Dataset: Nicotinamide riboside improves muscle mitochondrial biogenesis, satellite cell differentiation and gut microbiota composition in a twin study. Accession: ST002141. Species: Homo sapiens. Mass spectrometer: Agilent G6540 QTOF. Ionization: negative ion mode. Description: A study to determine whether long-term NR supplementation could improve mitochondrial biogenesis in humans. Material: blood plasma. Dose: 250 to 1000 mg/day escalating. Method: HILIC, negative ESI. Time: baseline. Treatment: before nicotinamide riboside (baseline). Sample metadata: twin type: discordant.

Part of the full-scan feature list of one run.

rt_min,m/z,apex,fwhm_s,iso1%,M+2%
0.47,713.001,1.9e3,21,-,-
0.47,731.001,1.9e3,54,-,-
0.47,639.004,1.8e3,19,-,-
0.47,679.005,1.8e3,12,-,-
0.47,681.006,1.8e3,9,-,-
0.47,658.999,1.8e3,35,-,-
0.47,747.003,1.7e3,51,-,-
0.47,769.008,1.7e3,4,-,-
0.47,855.008,1.7e3,18,-,-
0.48,293.176,1.0e4,2,-,-
0.48,318.989,2.6e3,27,-,-
0.48,584.999,2.5e3,31,-,-
0.48,651.001,1.9e3,36,-,-
0.48,698.999,1.9e3,22,-,-
0.48,678.999,1.8e3,37,-,-
0.49,392.989,2.0e3,29,-,-
0.50,230.988,2.2e3,9,-,-
0.50,454.999,2.1e3,10,-,-
0.52,659.004,1.9e3,12,-,-
0.53,419.059,6.1e3,2,-,-
0.53,334.989,1.9e3,11,-,-
0.54,187.007,1.1e5,2,8,-
0.55,172.991,8.0e4,2,-,-
0.55,405.041,3.4e3,2,-,-
0.55,392.044,1.7e3,2,-,-
0.58,367.158,3.8e4,2,20,-
0.58,229.860,4.3e3,2,-,-
0.58,978.984,2.3e3,3,30,-
0.58,57.976,2.2e3,3,-,-
0.59,369.173,1.5e4,3,19,-
0.60,178.880,8.0e3,6,-,-
0.60,397.205,8.0e3,2,-,-
0.62,180.878,4.7e3,6,-,-
0.63,212.002,4.3e4,2,-,-
0.65,878.589,8.1e3,2,66,-
0.65,838.594,4.9e3,2,-,-
0.65,505.002,2.3e3,19,-,-
0.65,321.000,2.0e3,7,-,-
0.66,850.560,2.9e4,2,47,-
0.66,852.573,1.4e4,2,44,-
